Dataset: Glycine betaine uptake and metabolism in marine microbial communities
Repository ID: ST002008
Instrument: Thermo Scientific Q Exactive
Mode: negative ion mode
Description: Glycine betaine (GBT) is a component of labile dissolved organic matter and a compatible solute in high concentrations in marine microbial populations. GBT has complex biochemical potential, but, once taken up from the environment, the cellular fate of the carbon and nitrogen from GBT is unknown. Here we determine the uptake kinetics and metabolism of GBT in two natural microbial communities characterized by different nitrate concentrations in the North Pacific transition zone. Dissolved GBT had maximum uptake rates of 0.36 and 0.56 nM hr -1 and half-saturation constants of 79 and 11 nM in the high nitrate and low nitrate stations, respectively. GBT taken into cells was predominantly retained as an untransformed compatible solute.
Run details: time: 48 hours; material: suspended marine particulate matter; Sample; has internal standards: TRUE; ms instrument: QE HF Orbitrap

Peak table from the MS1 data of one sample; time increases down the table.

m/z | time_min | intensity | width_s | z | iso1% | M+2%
182.840 | 6.89 | 1.3e5 | 8 | - | - | -
138.019 | 6.89 | 1.1e5 | 6 | - | - | -
91.029 | 6.90 | 6.4e5 | 8 | - | - | -
120.056 | 6.90 | 6.2e5 | 6 | - | - | -
130.040 | 6.90 | 6.0e5 | 5 | - | - | -
157.051 | 6.90 | 4.1e5 | 9 | - | - | -
222.765 | 6.90 | 4.0e5 | 21 | - | - | -
163.062 | 6.90 | 3.5e5 | 6 | - | - | -
148.051 | 6.90 | 3.3e5 | 8 | - | - | -
134.035 | 6.90 | 3.1e5 | 7 | - | - | -
118.040 | 6.90 | 3.0e5 | 11 | - | - | -
80.910 | 6.90 | 2.9e5 | 15 | - | - | -
78.912 | 6.90 | 2.7e5 | 10 | - | - | -
123.055 | 6.90 | 2.6e5 | 16 | - | - | -
122.035 | 6.90 | 2.3e5 | 10 | - | - | -
137.940 | 6.90 | 1.5e5 | 14 | - | - | -
137.035 | 6.90 | 1.1e5 | 6 | - | - | -
221.896 | 6.92 | 2.7e5 | 38 | - | - | -
224.763 | 6.92 | 2.3e5 | 55 | - | - | -
128.034 | 6.93 | 5.3e5 | 27 | - | - | -
392.820 | 6.93 | 2.7e5 | 23 | - | - | -
63.999 | 6.95 | 1.5e5 | 6 | - | - | -
300.685 | 6.95 | 1.5e5 | 15 | - | - | -
171.847 | 6.95 | 1.1e5 | 6 | - | - | -
390.822 | 7.00 | 2.7e5 | 19 | - | - | -
74.024 | 7.00 | 1.2e5 | 9 | - | - | -
158.844 | 7.04 | 2.5e5 | 34 | - | - | -
219.897 | 7.04 | 1.5e5 | 16 | - | - | -
299.685 | 7.06 | 4.0e5 | 58 | - | - | -
115.039 | 7.06 | 1.1e5 | 36 | - | - | -
160.842 | 7.09 | 4.9e5 | 32 | - | - | -
179.844 | 7.09 | 4.0e5 | 45 | - | - | -
264.737 | 7.09 | 2.9e5 | 21 | - | - | -
266.735 | 7.09 | 1.3e5 | 16 | - | - | -
262.739 | 7.11 | 3.8e5 | 17 | - | - | -
60.957 | 7.11 | 3.1e5 | 37 | - | - | -
182.840 | 7.11 | 1.3e5 | 10 | - | - | -
162.840 | 7.12 | 2.8e5 | 29 | - | - | -
227.874 | 7.12 | 2.3e5 | 67 | - | - | -
180.826 | 7.14 | 5.8e5 | 60 | - | - | -
